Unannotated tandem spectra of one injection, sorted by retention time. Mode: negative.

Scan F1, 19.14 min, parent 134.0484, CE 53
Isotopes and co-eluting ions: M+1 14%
51.0675 / 16
65.0145 / 18
91.1170 / 21
107.0381 / 38
134.0487 / 100

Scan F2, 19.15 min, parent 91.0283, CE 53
59.2758 / 100
61.1862 / 87

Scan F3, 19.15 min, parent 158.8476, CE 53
63.9714 / 73
91.9927 / 100
104.0725 / 81
150.9735 / 89

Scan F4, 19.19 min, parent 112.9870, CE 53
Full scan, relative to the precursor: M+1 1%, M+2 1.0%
68.9959 / 100
91.9931 / 4
112.9871 / 2

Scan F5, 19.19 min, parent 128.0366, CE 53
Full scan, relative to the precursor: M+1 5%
71.2977 / 7
76.4625 / 7
79.6442 / 7
81.2860 / 7
91.9903 / 22
101.5736 / 8
128.0367 / 100

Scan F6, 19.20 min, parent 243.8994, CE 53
61.9883 / 100
63.4884 / 4
76.1666 / 4
92.7171 / 5
115.2429 / 5
117.6635 / 5
125.2477 / 5
128.2608 / 4

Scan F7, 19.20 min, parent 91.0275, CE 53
50.4138 / 90
59.0923 / 93
62.4947 / 86
66.9185 / 95
77.9593 / 100

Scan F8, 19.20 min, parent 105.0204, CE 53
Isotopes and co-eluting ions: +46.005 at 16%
55.7326 / 9
59.0138 / 100
66.5098 / 9
90.3457 / 10
91.9923 / 12

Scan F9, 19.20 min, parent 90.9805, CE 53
61.4767 / 89
69.1111 / 91
84.0537 / 100

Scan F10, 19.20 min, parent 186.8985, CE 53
61.9884 / 100
91.9902 / 13
122.8960 / 45
165.8698 / 7

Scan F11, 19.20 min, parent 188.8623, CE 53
61.9884 / 100
90.9263 / 14
91.9917 / 19
108.9355 / 14
142.8694 / 37
156.0616 / 17
160.8798 / 26

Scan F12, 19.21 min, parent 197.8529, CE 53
61.9883 / 100
63.9786 / 3
142.0398 / 4
162.0449 / 4

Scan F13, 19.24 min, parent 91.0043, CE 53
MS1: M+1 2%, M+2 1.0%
50.8841 / 74
53.8609 / 71
54.3699 / 59
56.4935 / 90
57.7854 / 75
58.5086 / 65
68.7769 / 100
70.0943 / 78
77.5990 / 74

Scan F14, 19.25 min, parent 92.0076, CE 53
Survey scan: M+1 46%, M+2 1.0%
50.8399 / 84
54.7138 / 76
56.8675 / 78
70.7662 / 90
73.0307 / 100
74.6111 / 98
82.1246 / 87

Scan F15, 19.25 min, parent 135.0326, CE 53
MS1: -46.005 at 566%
65.0148 / 39
66.0100 / 14
81.0102 / 10
89.0252 / 29
91.9920 / 22
92.0263 / 100
135.0332 / 49

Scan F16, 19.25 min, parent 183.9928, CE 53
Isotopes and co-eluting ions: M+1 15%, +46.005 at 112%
57.9753 / 11
68.9959 / 100
69.9993 / 63
113.9897 / 25
125.1467 / 13

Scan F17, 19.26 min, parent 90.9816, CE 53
55.8927 / 93
56.8728 / 100
68.6231 / 97

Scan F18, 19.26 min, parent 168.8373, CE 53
74.9356 / 38
81.0709 / 38
91.9909 / 66
122.8959 / 62
168.8376 / 100

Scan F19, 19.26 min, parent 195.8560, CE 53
58.8885 / 6
61.9883 / 100
91.9898 / 9
110.1176 / 6
134.8533 / 6
171.9544 / 6

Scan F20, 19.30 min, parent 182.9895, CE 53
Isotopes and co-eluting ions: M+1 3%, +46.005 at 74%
68.9958 / 100
112.9871 / 25

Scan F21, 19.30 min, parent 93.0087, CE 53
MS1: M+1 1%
56.3827 / 93
82.7895 / 100

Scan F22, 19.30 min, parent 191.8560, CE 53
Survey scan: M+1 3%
61.9883 / 100
82.9601 / 5
90.0166 / 5
91.9930 / 8
145.8641 / 41
151.9399 / 6
163.8743 / 21

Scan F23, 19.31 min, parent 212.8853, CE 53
61.9883 / 86
80.8748 / 15
120.9004 / 100
125.0101 / 14
168.1177 / 14
184.8214 / 17

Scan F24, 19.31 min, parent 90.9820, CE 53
52.2187 / 99
56.5765 / 100

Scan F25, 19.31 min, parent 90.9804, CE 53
51.9260 / 80
54.0249 / 88
54.5381 / 87
55.8238 / 100
57.2645 / 75
75.0204 / 99
79.5950 / 94

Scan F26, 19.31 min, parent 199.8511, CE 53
54.0617 / 4
61.9884 / 100
102.1177 / 4
102.1246 / 4

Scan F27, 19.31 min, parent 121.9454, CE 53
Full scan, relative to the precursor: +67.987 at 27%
61.9883 / 100
62.5741 / 13
83.2345 / 14

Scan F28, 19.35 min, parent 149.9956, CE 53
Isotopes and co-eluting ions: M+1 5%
50.2389 / 66
56.9302 / 88
99.3913 / 89
101.6663 / 100
125.9739 / 85

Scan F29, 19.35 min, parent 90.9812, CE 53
51.1908 / 100
51.9629 / 83
57.2186 / 91

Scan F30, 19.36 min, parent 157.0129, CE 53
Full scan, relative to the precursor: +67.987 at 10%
89.0251 / 100
89.0306 / 26
101.9592 / 26
120.8917 / 28

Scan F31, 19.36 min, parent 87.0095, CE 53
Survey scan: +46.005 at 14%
54.4628 / 71
57.8281 / 90
58.3905 / 93
67.9821 / 86
69.4735 / 84
70.3110 / 82
71.7142 / 100
81.5693 / 88

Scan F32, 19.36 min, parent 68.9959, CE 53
61.8315 / 100
66.4356 / 90

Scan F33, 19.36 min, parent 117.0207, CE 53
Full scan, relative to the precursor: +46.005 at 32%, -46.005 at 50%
54.9156 / 28
73.0298 / 100
91.9907 / 52
99.9266 / 53

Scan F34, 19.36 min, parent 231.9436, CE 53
50.9645 / 6
61.0825 / 7
61.9884 / 100
91.9924 / 10
188.8754 / 8

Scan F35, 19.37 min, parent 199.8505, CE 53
56.9815 / 5
60.9023 / 4
61.9884 / 100
91.9890 / 9
91.9940 / 7

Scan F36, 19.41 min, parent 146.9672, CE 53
61.9884 / 100

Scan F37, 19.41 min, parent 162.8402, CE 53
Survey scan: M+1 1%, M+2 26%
61.9884 / 22
64.0363 / 6
91.9941 / 5
162.8405 / 100

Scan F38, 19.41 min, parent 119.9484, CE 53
52.4112 / 4
61.9884 / 100
79.0459 / 5
83.4337 / 4
87.9798 / 5

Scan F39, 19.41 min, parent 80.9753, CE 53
75.7658 / 100
77.3168 / 89

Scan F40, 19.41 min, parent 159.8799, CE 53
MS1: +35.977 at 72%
61.9884 / 97
111.8833 / 19
141.8693 / 100
159.8802 / 61

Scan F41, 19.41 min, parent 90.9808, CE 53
63.9204 / 100

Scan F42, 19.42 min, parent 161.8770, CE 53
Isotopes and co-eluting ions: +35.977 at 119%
65.8819 / 23
91.9915 / 33
136.1351 / 28
143.8663 / 100
161.8774 / 78

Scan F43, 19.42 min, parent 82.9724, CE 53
51.6223 / 97
56.8400 / 100
61.5221 / 93
71.6428 / 98
77.6976 / 100

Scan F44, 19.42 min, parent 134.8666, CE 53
65.0146 / 35
66.0098 / 18
89.0252 / 41
91.9921 / 20
92.0263 / 95
96.9474 / 14
134.8668 / 100

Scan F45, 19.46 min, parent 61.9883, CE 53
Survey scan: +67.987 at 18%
61.9883 / 100

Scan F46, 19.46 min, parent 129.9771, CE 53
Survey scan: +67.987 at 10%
51.6878 / 2
61.9884 / 100
77.3737 / 3
91.9916 / 4

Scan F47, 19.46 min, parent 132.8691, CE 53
50.5914 / 10
58.8034 / 10
63.7187 / 11
68.9959 / 43
76.1705 / 12
80.2593 / 13
89.3113 / 13
97.3851 / 13
108.4177 / 13
132.8691 / 100

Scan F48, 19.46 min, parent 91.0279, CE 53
53.0721 / 77
54.1432 / 83
57.1761 / 100
61.9992 / 94

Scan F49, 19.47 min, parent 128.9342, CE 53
84.9439 / 100
91.9919 / 22
115.6113 / 19

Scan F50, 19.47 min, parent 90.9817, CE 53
50.0493 / 90
54.4388 / 100

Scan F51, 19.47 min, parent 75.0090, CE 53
52.5486 / 11
52.7598 / 11
54.2575 / 11
54.5664 / 14
65.2658 / 10
75.0092 / 100

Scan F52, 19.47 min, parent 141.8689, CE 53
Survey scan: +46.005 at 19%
52.8964 / 91
70.0460 / 94
84.1063 / 87
125.9083 / 100

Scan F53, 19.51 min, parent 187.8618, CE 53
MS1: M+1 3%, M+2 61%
61.9884 / 100
141.8694 / 60
159.8801 / 44
187.8619 / 8

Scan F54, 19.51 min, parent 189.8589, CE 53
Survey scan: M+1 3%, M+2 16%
61.9883 / 100
143.8665 / 53
161.8772 / 38
189.8586 / 7

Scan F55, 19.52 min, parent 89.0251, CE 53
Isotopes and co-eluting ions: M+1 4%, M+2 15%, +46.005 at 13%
50.4582 / 2
59.5610 / 2
61.6283 / 2
73.7677 / 3
80.3262 / 2
87.0099 / 3
89.0251 / 100

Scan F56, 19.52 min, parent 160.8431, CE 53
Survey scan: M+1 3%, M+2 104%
87.9116 / 3
91.9901 / 4
132.0681 / 4
160.8434 / 100

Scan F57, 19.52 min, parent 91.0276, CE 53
62.0765 / 100
74.9811 / 91

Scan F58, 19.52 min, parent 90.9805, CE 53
52.3633 / 76
52.7547 / 70
63.8468 / 100
67.5847 / 87

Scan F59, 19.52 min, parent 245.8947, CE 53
61.9884 / 100
82.8817 / 2
91.9917 / 2
113.6976 / 2
121.1937 / 2
188.6681 / 2

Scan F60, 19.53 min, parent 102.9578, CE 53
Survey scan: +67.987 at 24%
51.9636 / 85
53.1116 / 77
92.5329 / 86
94.5947 / 100

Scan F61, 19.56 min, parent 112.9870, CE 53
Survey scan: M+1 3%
68.9959 / 100
91.9890 / 3
91.9939 / 2
112.9871 / 5

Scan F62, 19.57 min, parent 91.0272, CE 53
59.9553 / 97
63.8812 / 81
71.5165 / 100

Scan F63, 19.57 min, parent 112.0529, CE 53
52.2667 / 18
53.1575 / 17
53.8188 / 19
72.7613 / 18
75.1633 / 19
79.8428 / 21
91.9892 / 26
95.0932 / 21
112.0532 / 100

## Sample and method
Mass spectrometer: Thermo Q Exactive Orbitrap
This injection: run type: blank
Title: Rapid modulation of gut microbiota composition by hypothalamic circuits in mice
